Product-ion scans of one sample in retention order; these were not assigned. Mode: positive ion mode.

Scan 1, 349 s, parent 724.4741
616.2132/4, 441.2014/9, 439.1987/12, 438.1958/23, 437.2626/4, 437.1920/100, 422.9393/4, 407.0374/3, 386.9263/3, 311.2685/6, 310.2680/6, 212.1439/4, 84.0827/3, 84.0445/4

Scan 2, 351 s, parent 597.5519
595.5356/7, 462.0658/7, 459.0156/8, 419.2403/16, 397.9088/7, 326.9199/7, 318.8792/7, 311.2759/21, 311.1099/8, 311.0158/9, 310.2714/100, 275.2780/8, 135.0032/8, 119.0920/7

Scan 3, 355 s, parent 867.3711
524.8042/3, 455.1664/11, 454.9827/4, 454.1692/36, 453.3601/3, 453.2191/8, 453.1671/100, 439.1916/3, 438.1997/4, 437.1906/10, 385.9648/3, 369.2321/4, 313.1932/3, 249.1167/3

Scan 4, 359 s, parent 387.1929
331.1302/28, 275.0684/14, 231.0800/9, 227.0459/7, 200.0367/5, 195.0302/6, 193.0243/12, 175.0152/100, 143.0712/5, 134.0242/5, 128.0580/6, 119.0863/5, 101.0635/6, 98.9885/6

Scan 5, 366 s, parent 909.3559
623.0914/5, 499.1675/10, 497.1469/6, 496.1539/5, 495.1562/13, 491.1402/7, 453.1606/5, 439.2007/8, 438.1961/20, 437.1916/100, 184.9503/5, 140.1426/5, 121.0874/5, 93.0464/6

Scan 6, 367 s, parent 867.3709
456.1699/4, 455.1687/18, 454.2506/2, 454.1693/34, 453.1676/100, 437.1909/4

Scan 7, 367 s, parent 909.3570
509.1532/4, 499.1688/9, 497.1463/5, 496.1475/8, 495.1509/18, 492.1491/7, 492.1215/4, 491.1284/4, 490.1428/3, 439.1963/3, 438.1963/31, 437.2626/3, 437.1927/100, 138.0561/5

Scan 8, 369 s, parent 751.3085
579.8888/4, 455.2039/4, 439.1997/7, 438.2445/5, 438.1957/35, 437.1922/100, 426.5081/3, 337.2772/4, 337.1771/3, 337.1059/17, 307.2729/4, 268.2687/4, 210.0415/3, 119.0856/4

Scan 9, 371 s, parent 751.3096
518.1634/6, 439.2009/9, 438.1982/25, 437.1926/100, 339.2513/6, 338.2094/6, 338.1167/9, 337.1040/48, 267.1173/6, 246.8786/6, 199.9890/6, 184.1107/6, 135.0064/6, 119.0850/12

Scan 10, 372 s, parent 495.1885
495.1926/14, 453.1738/11, 439.1231/19, 438.2007/24, 437.1931/94, 436.8325/12, 369.1791/14, 337.0977/13, 251.2925/13, 247.1001/12, 195.0413/100, 189.0300/23, 165.0292/19, 143.0045/12

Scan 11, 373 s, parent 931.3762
520.1812/3, 519.1826/9, 518.1760/25, 517.1722/100, 496.1912/5, 495.1926/7, 459.2197/4, 444.9592/4, 438.1989/9, 437.1910/30, 305.0843/4, 244.0999/4, 237.0150/3, 194.9854/3

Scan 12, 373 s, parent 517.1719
517.1704/100, 437.1877/10, 436.9985/7, 309.0415/8, 253.0254/8, 200.1067/7, 170.9852/7, 153.8723/7, 144.0642/8, 135.0784/11, 121.0939/6, 120.0919/9, 119.0849/13, 102.0639/11

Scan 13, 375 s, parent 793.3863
784.7734/8, 770.9297/8, 517.1626/10, 440.2131/8, 439.2168/12, 438.1886/10, 437.2549/10, 437.1919/100, 384.2408/10, 381.2617/9, 377.2024/9, 338.8851/12, 155.0658/8, 121.1050/10

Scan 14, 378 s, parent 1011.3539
601.1274/7, 519.1755/13, 518.1744/25, 517.2723/9, 517.1732/100, 514.5356/6, 496.1823/17, 495.1947/27, 490.9981/7, 468.9840/7, 437.2690/6, 437.1978/9, 423.1845/6, 413.4309/5

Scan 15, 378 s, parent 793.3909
605.5560/8, 439.1970/12, 438.1944/31, 437.1926/100, 382.2456/8, 381.1956/8, 379.1821/9, 377.2238/11, 231.1514/7, 185.0801/8, 172.0736/7, 166.0796/8, 135.0779/8, 119.0866/8

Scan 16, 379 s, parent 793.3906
608.5536/9, 499.1498/8, 495.1960/11, 440.1878/8, 438.1966/39, 437.1924/100, 434.9567/10, 382.2170/8, 380.3034/9, 379.1857/21, 377.1882/19, 361.2238/9, 134.0172/8, 101.0683/7

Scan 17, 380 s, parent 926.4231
923.0098/32, 922.0157/31, 518.1841/8, 517.1735/100, 511.1189/13, 497.2147/8, 496.1940/26, 495.1862/57, 437.1895/26, 415.2076/11, 286.0712/7, 281.0368/6, 120.0789/9, 119.0847/9

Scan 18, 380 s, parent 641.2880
471.1710/16, 437.1938/27, 434.1909/16, 309.1116/18, 301.1185/15, 300.1129/78, 283.8733/18, 242.0817/29, 233.0741/100, 228.2724/20, 225.0897/14, 175.0484/22, 166.0394/31, 111.0162/16

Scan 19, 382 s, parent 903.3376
577.5019/12, 507.1476/22, 491.1389/13, 490.1362/28, 489.1331/100, 488.1086/12, 471.1657/30, 453.1578/35, 437.1895/12, 406.2436/12, 321.1054/14, 311.7385/12, 281.1460/15, 135.0859/12

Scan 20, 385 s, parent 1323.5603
1297.9650/9, 1281.2604/8, 1052.8781/9, 499.1587/19, 498.1557/15, 497.1510/30, 496.2641/9, 496.1566/11, 495.1515/100, 491.1335/9, 489.1366/9, 438.1946/22, 437.1938/44, 432.2390/7

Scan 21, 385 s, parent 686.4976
589.3469/8, 588.1892/8, 540.9241/7, 478.1331/7, 438.1964/11, 437.1919/38, 273.2958/28, 272.2933/100, 205.9044/7, 202.0885/8, 173.0658/7, 134.0701/7, 126.0881/8, 119.0876/6

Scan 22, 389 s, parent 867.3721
471.1997/6, 454.1693/20, 453.2177/16, 453.1662/49, 452.2120/31, 451.2070/100, 438.1971/15, 437.1918/17, 415.2131/7, 407.1779/6, 303.1331/6, 140.0674/6, 133.0892/6, 119.0844/6

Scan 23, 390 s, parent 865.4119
455.1683/7, 454.1718/24, 453.2129/14, 453.1668/71, 452.2141/58, 451.2087/100, 438.1992/11, 437.1902/31, 416.2150/8, 415.2103/9, 393.1663/7, 230.1160/7, 227.0834/7, 135.0826/8

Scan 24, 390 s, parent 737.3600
467.1822/11, 459.1691/14, 438.1976/21, 437.1913/53, 435.1751/10, 325.2795/9, 324.2173/10, 324.1629/32, 323.2570/8, 323.1572/100, 321.1411/9, 303.2715/9, 303.1227/10, 214.9996/8

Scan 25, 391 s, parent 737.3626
618.3219/12, 463.1647/11, 459.1781/11, 438.2010/16, 437.1923/65, 325.1898/18, 324.1606/42, 323.2747/11, 323.1607/100, 300.1396/14, 195.0244/10, 165.9976/11, 150.1008/14, 127.0924/11

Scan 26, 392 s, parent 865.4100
585.8487/8, 560.2768/8, 455.1678/10, 454.1678/26, 453.2488/11, 453.1683/83, 452.2080/14, 451.2109/100, 450.2208/11, 449.2158/10, 437.1922/24, 406.1995/11, 359.9215/8, 234.1471/8

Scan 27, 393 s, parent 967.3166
551.1047/13, 550.9518/11, 514.1099/8, 513.1044/9, 511.1133/11, 439.2038/9, 438.1947/35, 437.1940/100, 434.0531/10, 421.2154/9, 335.1368/9, 311.0576/8, 274.0654/10, 135.0061/9

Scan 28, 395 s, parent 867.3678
636.1643/12, 455.1632/24, 454.1641/19, 453.2146/31, 453.1675/100, 452.2117/36, 451.2083/65, 451.1564/12, 439.2013/12, 438.1970/23, 437.1937/48, 306.8507/13, 224.0260/14, 203.1354/12

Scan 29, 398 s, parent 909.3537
499.2192/7, 497.1480/13, 496.2228/5, 496.1534/8, 495.1500/36, 492.2983/5, 459.1944/5, 439.1972/11, 438.1946/34, 437.1944/100, 412.8046/6, 342.9259/5, 215.1248/5, 119.0842/6

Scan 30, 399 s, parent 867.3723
835.9581/6, 459.2120/6, 455.1685/22, 454.2231/6, 454.1734/30, 453.1683/100, 451.3019/6, 451.2081/14, 439.1838/7, 438.1956/8, 437.1920/26, 426.8446/5, 184.0702/6, 68.0540/5

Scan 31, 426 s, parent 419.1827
419.1826/100, 335.1519/6, 321.1453/10, 283.2675/6, 259.0854/6, 227.0475/7, 221.0506/7, 174.1478/6, 164.9314/7, 160.1140/6, 148.0548/6, 146.9821/6, 125.0080/6, 113.0573/6

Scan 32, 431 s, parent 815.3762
421.1870/4, 420.1885/36, 419.2478/3, 419.1826/100, 414.2237/4, 398.2017/4, 397.1990/7, 366.1447/3, 346.3915/3, 337.2768/3, 207.9994/4, 185.0754/12, 184.0727/18, 119.0881/14

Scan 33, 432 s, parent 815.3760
435.1585/8, 420.1814/27, 419.1825/60, 399.2502/8, 398.2007/12, 397.1975/9, 263.1229/11, 207.9978/8, 184.0727/100, 133.0868/7, 125.0024/13, 119.9069/7, 119.0846/13, 89.0575/7

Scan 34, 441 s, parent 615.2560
502.1928/7, 501.1776/7, 419.1869/7, 409.2505/8, 338.1088/32, 337.1025/100, 336.1505/7, 335.2175/8, 335.1274/12, 285.1746/7, 250.9306/7, 191.1025/7, 162.0441/6, 133.0915/10

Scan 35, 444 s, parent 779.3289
590.5643/5, 519.1729/7, 503.1815/9, 502.1828/29, 501.1792/100, 483.9454/5, 411.0096/5, 331.9933/5, 305.2515/5, 302.1482/7, 301.1381/14, 213.2398/5, 184.0733/7, 120.9891/7

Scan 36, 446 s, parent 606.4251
606.4283/100, 603.8257/11, 591.8350/10, 520.1558/15, 421.1830/12, 331.1568/12, 320.1762/11, 301.1410/16, 288.0854/11, 262.1145/14, 261.1563/11, 241.1461/12, 163.0577/11, 156.0425/11

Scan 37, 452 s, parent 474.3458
474.3507/100, 406.2396/30, 395.9919/28, 377.1699/31, 310.0630/38, 305.1645/26, 293.8771/28, 270.8762/29, 255.0598/37, 179.0905/26, 169.1034/34, 135.0225/34, 134.0103/31, 119.0885/49

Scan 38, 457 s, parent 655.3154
655.3170/53, 600.2503/58, 599.2542/93, 544.1896/31, 543.1886/100, 487.1308/28, 370.1855/23, 369.1851/47, 331.1285/23, 314.1275/21, 313.1202/40, 283.1091/33, 257.0565/23, 227.0490/23

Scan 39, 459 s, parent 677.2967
677.2969/100, 640.8321/6, 621.2350/16, 601.2673/11, 600.2557/10, 471.1309/6, 439.0297/7, 409.1747/16, 400.0574/8, 337.1054/6, 232.1411/6, 231.1849/8, 146.0661/6, 135.0055/10

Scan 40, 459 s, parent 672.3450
657.3230/38, 656.3189/30, 655.3167/100, 601.2562/16, 600.2617/35, 599.2538/63, 544.1889/19, 543.1866/52, 427.1733/15, 419.1768/22, 369.1838/47, 313.1175/30, 184.0755/25, 181.0271/24

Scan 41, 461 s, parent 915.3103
915.3093/9, 489.1624/16, 488.1672/19, 487.1609/80, 471.1554/10, 470.1514/44, 469.4362/9, 469.1484/100, 448.1688/22, 447.1534/11, 388.8132/8, 347.9433/8, 226.0002/9, 176.0653/8

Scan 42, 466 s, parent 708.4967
708.4877/100, 566.7848/18, 438.0056/20, 341.2718/18, 313.1689/17, 304.9633/20, 295.9564/18, 242.1105/19, 202.1707/17, 180.9790/17, 161.1167/18, 151.0156/23, 135.0041/48, 89.0576/17

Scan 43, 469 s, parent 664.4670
664.4659/100, 612.5858/35, 430.1975/36, 377.1796/52, 265.1256/37, 245.2286/35, 216.9215/33, 186.9072/32, 184.0744/41, 168.0502/34, 163.0499/35, 134.9992/36, 89.0612/40, 82.9472/33

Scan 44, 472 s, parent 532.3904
532.3893/100, 479.4816/6, 361.1822/6, 350.2014/6, 322.0428/6, 270.2810/8, 226.9724/7, 218.1472/7, 214.0561/8, 203.1327/6, 190.9566/6, 154.0499/6, 135.0027/6, 89.0594/7

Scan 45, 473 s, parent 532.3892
532.3901/100, 530.3626/5, 477.0162/4, 377.1076/4, 363.1831/5, 360.2418/4, 336.0726/4, 306.0989/4, 301.1733/4, 193.1217/4, 192.2415/4, 177.0397/4, 107.9668/5, 99.0815/4

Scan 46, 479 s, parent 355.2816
355.2809/100, 256.1436/12, 255.1360/10, 237.1101/13, 198.1014/10, 190.0897/11, 189.1098/10, 160.0385/11, 148.0814/15, 132.9860/15, 119.0833/14, 105.0681/12, 100.0775/10, 87.9803/10

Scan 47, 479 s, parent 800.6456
771.4982/11, 737.5580/15, 531.0848/13, 337.0992/13, 320.9095/11, 304.9701/11, 251.9296/14, 212.0947/11, 208.8933/12, 184.1052/13, 184.0731/100, 147.9677/13, 134.9994/11, 122.9539/11

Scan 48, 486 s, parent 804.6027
719.3754/15, 695.0531/15, 663.6257/15, 591.3514/32, 572.9821/15, 485.0216/16, 265.1390/16, 263.1198/17, 239.7561/17, 221.1406/16, 184.0746/100, 177.1125/52, 133.0838/29, 89.0595/45

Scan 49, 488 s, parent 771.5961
606.8044/9, 535.9013/9, 431.9315/9, 398.3004/15, 397.2896/37, 338.1024/8, 315.1876/11, 255.2345/11, 214.8713/8, 184.1267/10, 184.0734/100, 176.0680/10, 162.9994/9, 144.0739/12

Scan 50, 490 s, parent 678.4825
678.4861/100, 676.3149/32, 646.1620/23, 551.1160/23, 504.9183/20, 399.2227/19, 351.2591/19, 311.0511/23, 260.8098/23, 247.0192/20, 209.1118/20, 184.0726/33, 134.0933/26, 133.0869/20

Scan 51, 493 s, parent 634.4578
634.4573/100, 587.4572/12, 560.1594/11, 515.3840/11, 392.3689/11, 383.2167/12, 353.1803/11, 337.0997/11, 254.8250/12, 217.9214/13, 185.0781/11, 184.0730/49, 147.0117/11, 89.0613/16

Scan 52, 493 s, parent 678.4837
678.4815/100, 568.0157/40, 395.1538/43, 365.1830/44, 340.2735/39, 302.1129/41, 301.1393/39, 278.0424/40, 224.8840/39, 211.0509/37, 184.0730/58, 162.0542/36, 134.0909/42, 133.0892/33

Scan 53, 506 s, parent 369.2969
369.2991/100, 366.0725/6, 353.1318/7, 329.1452/5, 311.2826/7, 273.8454/7, 193.0365/7, 177.1036/7, 168.0324/5, 162.0441/7, 161.1344/5, 152.9935/5, 133.1030/5, 133.0663/5

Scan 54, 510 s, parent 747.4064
691.2272/12, 680.4164/15, 679.4213/40, 553.2739/11, 410.8644/12, 347.9138/12, 268.3141/11, 221.1406/12, 219.1409/12, 219.1055/10, 216.0882/13, 185.0786/11, 184.0728/100, 133.0937/12

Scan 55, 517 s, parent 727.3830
670.3298/19, 669.3326/57, 661.2966/16, 660.2845/67, 659.2851/100, 638.3055/15, 637.3076/23, 582.2692/13, 582.2281/16, 581.2414/24, 450.0138/12, 369.1797/13, 194.1169/26, 184.0724/23

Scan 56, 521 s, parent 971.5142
678.3038/7, 662.2855/6, 661.2965/10, 660.2871/24, 659.2842/72, 654.3354/7, 638.3755/8, 638.3016/20, 637.3036/43, 581.2314/8, 337.2270/7, 337.1023/67, 336.2279/34, 335.2188/100

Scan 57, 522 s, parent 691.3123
691.3141/100, 671.3376/4, 637.3247/6, 629.4140/6, 581.2334/8, 565.0061/4, 558.2133/4, 471.2209/4, 370.1859/4, 314.1402/4, 202.9939/5, 193.0943/4, 120.9409/4, 111.0413/4

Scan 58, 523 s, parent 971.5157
719.2310/17, 660.2861/20, 659.2866/54, 637.3013/31, 569.2260/17, 370.1187/15, 338.1045/21, 337.2913/15, 337.1043/100, 336.2278/25, 336.2183/18, 335.2168/72, 259.1428/14, 239.0946/16

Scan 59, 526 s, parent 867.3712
749.2735/11, 692.3165/17, 691.3152/20, 659.2867/9, 603.5272/9, 561.9525/10, 555.2552/13, 554.2575/40, 553.2545/100, 426.9464/9, 337.1057/13, 336.1893/12, 233.0227/10, 195.1131/9

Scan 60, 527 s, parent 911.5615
695.2932/13, 691.3135/29, 613.2859/13, 555.2578/24, 554.2548/29, 553.2545/100, 497.2812/13, 390.8027/13, 335.6792/16, 176.0651/15, 147.0187/14, 140.0789/16, 135.0077/16, 86.0997/19

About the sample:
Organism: Homo sapiens
Instrument: maXis
Method: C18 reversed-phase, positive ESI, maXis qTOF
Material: mouth rinse
Title: Cross Sectional CF Sputum Samples
Tags: cystic fibrosis, sputum
Repository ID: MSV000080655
